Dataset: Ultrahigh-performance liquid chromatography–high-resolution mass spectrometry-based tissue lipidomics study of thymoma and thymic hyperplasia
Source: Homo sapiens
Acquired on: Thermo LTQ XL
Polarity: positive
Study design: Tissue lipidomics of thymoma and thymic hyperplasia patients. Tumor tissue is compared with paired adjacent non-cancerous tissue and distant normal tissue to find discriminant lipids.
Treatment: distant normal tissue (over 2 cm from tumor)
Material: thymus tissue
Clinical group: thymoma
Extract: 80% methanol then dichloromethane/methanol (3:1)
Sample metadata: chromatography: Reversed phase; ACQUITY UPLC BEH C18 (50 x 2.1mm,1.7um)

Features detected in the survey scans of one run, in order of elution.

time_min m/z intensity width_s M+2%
0.17 384.330 5.1e3 14 -
0.30 385.339 5.1e3 13 -
0.35 332.331 1.8e4 22 -
0.37 415.389 6.1e3 10 -
0.39 452.384 1.5e4 25 -
0.39 384.367 6.7e3 5 -
0.39 428.336 4.8e3 13 -
0.39 102.132 4.2e3 6 -
0.40 358.368 3.8e4 23 -
0.40 412.378 1.1e4 14 -
0.40 102.129 7.3e3 6 -
0.40 356.316 6.6e3 17 -
0.40 675.674 6.3e3 12 -
0.42 422.303 3.3e4 19 -
0.42 330.337 2.4e4 25 -
0.42 356.352 8.5e3 14 -
0.42 368.425 7.8e3 12 -
0.42 336.326 6.7e3 10 -
0.42 429.392 6.2e3 7 -
0.42 443.419 6.0e3 12 -
0.44 382.331 1.8e4 25 -
0.44 767.685 7.5e3 8 -
0.45 241.204 3.4e4 4 -
0.45 384.337 1.8e4 8 -
0.45 716.432 1.1e4 5 -
0.45 1032.533 4.9e3 4 -
0.47 628.380 2.0e4 6 -
0.47 606.367 1.5e4 5 -
0.47 694.419 1.2e4 4 -
0.47 562.341 9.6e3 6 -
0.49 476.313 2.2e4 5 -
0.49 658.549 2.1e4 13 -
0.49 104.116 2.0e4 4 -
0.49 150.112 1.9e4 6 -
0.49 672.407 1.8e4 6 -
0.49 672.919 8.2e3 4 -
0.50 239.149 4.1e4 5 -
0.50 393.214 3.6e4 5 -
0.50 406.334 3.5e4 5 -
0.50 275.152 3.5e4 8 -
0.50 520.331 3.1e4 7 -
0.50 275.252 2.9e4 11 -
0.50 443.394 2.3e4 15 -
0.50 275.104 2.2e4 5 -
0.50 150.058 2.1e4 8 -
0.50 702.496 2.1e4 5 -
0.50 105.103 2.1e4 7 -
0.50 275.093 1.6e4 4 -
0.50 106.086 1.6e4 6 -
0.50 564.357 1.5e4 6 -
0.50 658.561 1.2e4 5 -
0.50 338.323 1.2e4 6 -
0.50 608.382 1.0e4 4 -
0.52 258.110 3.7e4 11 -
0.52 182.081 3.7e4 7 -
0.52 453.215 3.0e4 5 -
0.52 389.256 2.6e4 6 -
0.52 481.259 2.5e4 5 -
0.52 148.004 2.5e4 4 -
0.52 509.382 2.1e4 6 -
0.52 172.094 1.9e4 4 -
0.52 385.355 1.8e4 5 -
0.52 212.150 1.6e4 10 -
0.52 140.068 1.6e4 4 -
0.52 650.394 1.4e4 7 -
0.52 1132.809 1.2e4 4 -
0.52 275.735 1.1e4 4 -
0.52 275.581 9.7e3 4 -
0.52 275.516 9.1e3 5 -
0.53 571.396 5.5e4 4 -
0.53 120.065 4.2e4 8 -
0.53 126.125 4.1e4 7 -
0.53 195.123 3.2e4 7 -
0.53 173.078 3.0e4 3 -
0.53 121.974 2.8e4 4 -
0.53 292.180 2.7e4 5 -
0.53 422.307 2.6e4 4 -
0.53 338.330 2.3e4 12 -
0.53 283.174 1.8e4 7 -
0.53 276.543 1.4e4 5 -
0.53 275.877 1.3e4 4 -
0.53 160.133 1.3e4 4 -
0.53 525.286 1.2e4 5 -
0.55 497.234 5.2e4 7 -
0.55 172.133 4.6e4 6 -
0.55 277.104 4.2e4 6 -
0.55 276.201 3.1e4 6 -
0.55 174.938 3.1e4 4 -
0.55 105.042 2.5e4 7 -
0.55 100.075 2.3e4 11 -
0.55 306.264 2.3e4 7 -
0.55 106.049 2.1e4 7 -
0.55 966.219 2.1e4 4 -
0.55 291.206 2.0e4 6 -
0.55 226.952 1.8e4 4 -
0.55 200.164 1.7e4 7 -
0.55 275.729 1.4e4 4 -
0.55 154.059 1.4e4 4 -
0.55 273.892 1.3e4 5 -
0.55 242.926 1.2e4 4 -
